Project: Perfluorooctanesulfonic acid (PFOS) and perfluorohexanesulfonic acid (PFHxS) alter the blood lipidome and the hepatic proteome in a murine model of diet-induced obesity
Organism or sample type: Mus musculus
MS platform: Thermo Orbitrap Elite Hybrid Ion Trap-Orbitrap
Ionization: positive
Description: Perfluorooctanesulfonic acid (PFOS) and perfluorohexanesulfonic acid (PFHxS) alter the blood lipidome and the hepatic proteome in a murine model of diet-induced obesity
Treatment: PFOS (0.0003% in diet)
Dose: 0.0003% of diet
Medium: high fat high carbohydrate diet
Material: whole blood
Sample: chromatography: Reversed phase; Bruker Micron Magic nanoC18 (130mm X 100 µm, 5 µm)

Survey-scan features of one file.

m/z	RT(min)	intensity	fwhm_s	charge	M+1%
367.173	2.46	9.8e3	17	-	-
478.234	2.46	6.7e3	17	-	-
350.969	2.46	6.6e3	17	-	-
451.215	2.46	6.2e3	17	-	-
379.172	2.46	6.1e3	17	-	-
353.091	2.53	7.7e3	26	-	-
363.023	2.53	6.4e3	21	-	-
374.900	2.53	5.9e3	13	-	-
360.884	2.53	5.7e3	24	-	-
353.157	2.53	5.3e3	13	-	-
432.994	2.53	4.8e3	22	-	-
378.895	2.53	4.5e3	20	-	-
394.082	2.60	1.2e4	44	-	-
376.945	2.60	9.1e3	29	-	-
382.904	2.60	3.4e3	22	-	-
374.989	2.68	1.3e4	22	-	-
350.864	2.68	3.9e3	32	-	-
364.879	2.68	3.7e3	21	-	-
380.957	2.68	3.0e3	13	-	-
366.941	2.75	1.1e4	16	-	-
372.973	2.75	7.1e3	21	-	-
462.930	2.75	6.5e3	16	-	-
386.947	2.75	4.6e3	16	-	-
352.872	2.75	4.3e3	12	-	-
444.919	2.75	3.5e3	12	-	-
368.937	2.75	3.2e3	13	-	-
451.037	2.75	3.0e3	29	-	-
421.329	2.75	3.0e3	36	-	-
396.934	2.75	2.6e3	29	-	-
483.063	2.75	2.4e3	24	-	-
520.934	2.75	2.0e3	12	-	-
360.985	2.75	2.0e3	12	-	-
488.981	2.75	1.8e3	12	-	-
574.855	2.75	1.2e3	12	-	-
532.899	2.75	1.0e3	16	-	-
391.016	2.79	1.0e4	37	-	-
395.080	2.79	8.3e3	44	-	-
362.930	2.79	7.1e3	24	1	17
357.007	2.79	3.6e3	29	1	33
370.882	2.79	3.4e3	12	-	-
